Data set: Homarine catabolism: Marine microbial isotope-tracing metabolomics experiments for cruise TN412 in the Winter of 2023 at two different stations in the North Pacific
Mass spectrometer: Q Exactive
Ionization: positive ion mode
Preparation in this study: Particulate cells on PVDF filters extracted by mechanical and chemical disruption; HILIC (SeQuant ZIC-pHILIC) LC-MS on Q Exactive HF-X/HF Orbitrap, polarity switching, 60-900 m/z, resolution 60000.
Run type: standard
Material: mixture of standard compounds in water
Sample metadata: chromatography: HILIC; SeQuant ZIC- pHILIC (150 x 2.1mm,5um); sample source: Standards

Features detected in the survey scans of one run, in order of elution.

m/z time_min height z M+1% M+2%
185.077 9.95 3.5e4 - - -
220.920 9.95 3.1e4 - - -
97.065 9.95 3.1e4 - - -
112.062 9.96 5.2e4 - - -
219.048 9.96 3.6e4 - - -
114.956 9.96 3.3e4 - - -
204.942 9.96 3.3e4 - - -
340.029 9.96 3.2e4 - - -
60.058 9.96 2.8e4 - - -
83.537 9.96 2.5e4 - - -
96.958 9.98 4.8e4 - - -
339.265 9.98 3.9e4 - - -
74.061 9.99 1.6e5 - - -
244.935 9.99 3.8e4 - - -
163.076 9.99 3.8e4 - - -
238.988 10.01 5.4e4 - - -
124.004 10.01 5.2e4 - - -
168.044 10.01 3.6e4 - - -
275.091 10.02 1.6e5 1 23 -
216.096 10.02 5.9e4 - - -
333.082 10.02 4.9e4 - - -
226.108 10.02 4.5e4 - - -
290.269 10.02 4.4e4 - - -
102.034 10.04 7.4e4 - - -
77.039 10.05 6.6e4 - - -
215.088 10.05 6.6e4 - - -
92.071 10.07 8.8e4 - - -
127.073 10.07 6.8e4 - - -
143.208 10.07 5.6e4 - - -
112.421 10.07 3.7e4 - - -
68.050 10.08 1.3e5 - - -
142.638 10.08 1.1e5 - - -
91.030 10.08 8.4e4 - - -
368.098 10.08 5.5e4 - - -
94.546 10.10 1.0e5 - - -
274.274 10.10 5.5e4 - - -
159.030 10.10 5.3e4 - - -
143.527 10.11 1.2e5 - - -
180.159 10.11 5.2e4 - - -
184.030 10.11 4.0e4 - - -
237.987 10.13 1.1e5 - - -
100.113 10.13 9.3e4 - - -
141.006 10.13 8.4e4 - - -
131.709 10.14 9.7e4 - - -
324.077 10.14 7.5e4 - - -
95.050 10.16 1.1e5 - - -
84.045 10.16 8.2e4 - - -
241.019 10.16 5.5e4 - - -
217.089 10.16 5.5e4 - - -
126.055 10.17 6.7e4 - - -
91.042 10.17 4.8e4 - - -
83.038 10.17 4.8e4 - - -
142.055 10.17 4.3e4 - - -
127.073 10.21 5.8e4 - - -
180.045 10.22 5.8e4 - - -
194.118 10.24 1.3e5 - - -
274.274 10.24 4.7e4 - - -
121.958 10.24 4.6e4 - - -
407.166 10.25 1.1e5 - - -
225.207 10.25 7.0e4 - - -
470.235 10.25 5.5e4 - - -
88.113 10.25 5.2e4 - - -
233.112 10.25 4.6e4 - - -
85.077 10.27 2.0e5 - - -
483.230 10.27 6.7e4 - - -
115.095 10.27 3.5e4 - - -
463.132 10.28 4.9e4 - - -
658.246 10.28 4.9e4 - - -
217.107 10.28 4.5e4 - - -
528.240 10.28 4.5e4 - - -
88.051 10.28 4.0e4 - - -
198.185 10.28 3.5e4 - - -
213.094 10.30 8.5e4 - - -
405.071 10.30 7.2e4 - - -
300.035 10.31 6.5e4 - - -
60.082 10.31 6.2e4 - - -
235.006 10.31 5.5e4 - - -
313.176 10.31 3.4e4 - - -
257.153 10.33 6.1e4 - - -
130.159 10.33 5.6e4 - - -
126.092 10.33 4.2e4 - - -
239.977 10.33 4.0e4 - - -
242.045 10.33 4.0e4 - - -
178.015 10.34 1.7e5 - - -
159.077 10.34 1.0e5 - - -
241.011 10.34 7.6e4 - - -
201.018 10.34 6.6e4 - - -
299.001 10.34 5.3e4 - - -
235.081 10.34 4.4e4 - - -
219.029 10.36 2.3e5 1 17 -
147.115 10.36 1.6e5 - - -
404.571 10.36 1.5e5 - - -
260.055 10.36 1.0e5 - - -
808.137 10.36 9.7e4 - - -
146.980 10.36 8.4e4 - - -
250.051 10.36 7.9e4 - - -
96.081 10.36 6.8e4 - - -
368.098 10.36 6.7e4 - - -
61.011 10.36 5.3e4 - - -
226.108 10.36 5.1e4 - - -
